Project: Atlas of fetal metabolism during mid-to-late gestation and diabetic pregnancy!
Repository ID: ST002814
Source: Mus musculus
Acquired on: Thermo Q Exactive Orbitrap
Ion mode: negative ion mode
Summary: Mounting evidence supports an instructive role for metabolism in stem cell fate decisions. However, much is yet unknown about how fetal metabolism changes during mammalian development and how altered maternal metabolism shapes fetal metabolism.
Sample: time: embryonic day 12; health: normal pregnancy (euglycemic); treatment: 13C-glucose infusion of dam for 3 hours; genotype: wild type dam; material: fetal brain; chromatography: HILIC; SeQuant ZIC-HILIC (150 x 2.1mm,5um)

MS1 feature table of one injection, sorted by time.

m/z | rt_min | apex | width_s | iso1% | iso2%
628.7680 | 18.51 | 1.9e5 | 10 | - | -
522.8039 | 18.51 | 1.8e5 | 14 | - | -
734.7326 | 18.51 | 1.0e5 | 10 | - | -
562.7963 | 18.51 | 9.0e4 | 10 | - | -
500.8227 | 18.51 | 8.3e4 | 14 | - | -
372.8766 | 18.51 | 4.9e4 | 17 | - | -
328.8870 | 18.51 | 4.6e4 | 17 | - | -
269.9001 | 18.51 | 2.0e4 | 13 | - | -
146.9851 | 18.51 | 2.0e4 | 34 | - | -
288.8946 | 18.57 | 2.6e5 | 17 | - | -
472.8063 | 18.57 | 1.3e5 | 13 | - | -
246.9029 | 18.57 | 9.6e4 | 20 | - | -
394.8582 | 18.57 | 5.7e4 | 14 | - | -
266.9128 | 18.57 | 5.5e4 | 27 | - | -
184.9334 | 18.57 | 5.0e4 | 120 | - | -
184.8926 | 18.57 | 2.9e4 | 182 | - | -
222.9226 | 18.62 | 1.5e5 | 30 | - | -
178.9326 | 18.62 | 1.2e5 | 30 | - | -
187.9330 | 18.62 | 1.2e5 | 27 | - | -
488.7801 | 18.62 | 8.3e4 | 14 | - | -
328.8481 | 18.62 | 7.6e4 | 20 | - | -
388.8505 | 18.62 | 6.9e4 | 17 | - | -
410.8324 | 18.62 | 6.0e4 | 14 | - | -
116.9693 | 18.62 | 4.0e4 | 41 | - | -
382.8166 | 18.68 | 2.1e5 | 20 | - | -
464.7617 | 18.68 | 1.9e5 | 20 | - | -
426.8061 | 18.68 | 8.5e4 | 17 | - | -
548.7437 | 18.68 | 7.6e4 | 13 | - | -
586.6990 | 18.68 | 5.6e4 | 14 | - | -
504.7544 | 18.68 | 5.4e4 | 13 | - | -
466.7597 | 18.68 | 5.3e4 | 17 | - | -
306.8664 | 18.68 | 5.0e4 | 27 | - | -
138.8967 | 18.68 | 5.0e4 | 37 | - | -
269.8792 | 18.68 | 4.9e4 | 27 | - | -
384.8146 | 18.68 | 4.5e4 | 17 | - | -
72.9605 | 18.68 | 3.7e4 | 27 | - | -
182.9976 | 18.68 | 3.3e4 | 89 | - | -
180.9873 | 18.68 | 1.9e4 | 17 | - | -
161.9560 | 18.73 | 1.5e5 | 34 | - | -
404.8243 | 18.73 | 1.4e5 | 31 | - | -
564.7175 | 18.73 | 7.7e4 | 20 | - | -
98.9469 | 18.73 | 6.8e4 | 14 | - | -
542.7358 | 18.73 | 6.6e4 | 34 | - | -
160.9400 | 18.73 | 6.6e4 | 27 | - | -
158.9487 | 18.73 | 6.5e4 | 37 | - | -
504.7804 | 18.73 | 6.2e4 | 27 | - | -
602.6739 | 18.73 | 5.0e4 | 20 | - | -
520.7286 | 18.73 | 4.7e4 | 20 | - | -
138.9220 | 18.73 | 4.7e4 | 37 | - | -
526.7617 | 18.73 | 3.9e4 | 20 | - | -
604.7354 | 18.73 | 3.6e4 | 24 | - | -
163.9352 | 18.73 | 3.6e4 | 34 | - | -
664.6737 | 18.73 | 3.5e4 | 24 | - | -
138.9455 | 18.73 | 3.4e4 | 34 | - | -
702.6288 | 18.73 | 3.3e4 | 41 | - | -
604.6710 | 18.73 | 2.2e4 | 27 | - | -
366.8684 | 18.73 | 2.0e4 | 24 | - | -
95.0037 | 18.73 | 1.5e4 | 17 | - | -
238.8967 | 18.79 | 2.1e5 | 27 | - | -
398.7904 | 18.79 | 2.0e5 | 27 | - | -
480.7356 | 18.79 | 2.0e5 | 38 | - | -
442.7803 | 18.79 | 1.4e5 | 31 | - | -
344.8219 | 18.79 | 1.1e5 | 31 | - | -
244.9307 | 18.79 | 9.6e4 | 34 | - | -
284.8846 | 18.79 | 6.8e4 | 27 | - | -
216.9295 | 18.79 | 6.7e4 | 37 | - | -
72.9845 | 18.79 | 6.2e4 | 38 | - | -
116.9663 | 18.79 | 5.7e4 | 34 | - | -
116.9491 | 18.79 | 4.6e4 | 24 | - | -
444.7781 | 18.79 | 4.2e4 | 31 | - | -
680.6472 | 18.79 | 4.0e4 | 41 | - | -
406.8224 | 18.79 | 3.8e4 | 20 | - | -
508.7314 | 18.79 | 3.2e4 | 31 | - | -
220.8970 | 18.79 | 3.1e4 | 17 | - | -
240.8947 | 18.79 | 3.0e4 | 17 | - | -
536.7020 | 18.79 | 2.6e4 | 41 | - | -
802.5845 | 18.79 | 1.9e4 | 45 | - | -
116.9240 | 18.85 | 2.4e5 | 37 | - | -
116.9922 | 18.85 | 2.4e5 | 24 | - | -
116.9536 | 18.85 | 2.2e5 | 34 | - | -
414.7643 | 18.85 | 2.1e5 | 34 | - | -
115.9740 | 18.85 | 2.0e5 | 34 | - | -
496.7095 | 18.85 | 1.8e5 | 41 | - | -
520.7537 | 18.85 | 1.5e5 | 34 | - | -
422.7962 | 18.85 | 1.3e5 | 27 | - | -
285.8530 | 18.85 | 9.5e4 | 24 | - | -
160.9253 | 18.85 | 9.3e4 | 41 | - | -
460.7523 | 18.85 | 9.2e4 | 31 | - | -
160.9411 | 18.85 | 8.9e4 | 31 | - | -
174.9227 | 18.85 | 8.9e4 | 24 | - | -
580.6920 | 18.85 | 8.7e4 | 34 | - | -
182.9546 | 18.85 | 8.7e4 | 54 | - | -
416.7623 | 18.85 | 8.1e4 | 31 | - | -
203.9070 | 18.85 | 8.0e4 | 31 | - | -
160.8930 | 18.85 | 8.0e4 | 34 | - | -
72.9515 | 18.85 | 7.4e4 | 48 | - | -
376.8086 | 18.85 | 6.7e4 | 24 | - | -
658.6656 | 18.85 | 6.7e4 | 52 | 29 | 56
202.9167 | 18.85 | 6.7e4 | 62 | - | -
116.9636 | 18.85 | 6.6e4 | 34 | - | -
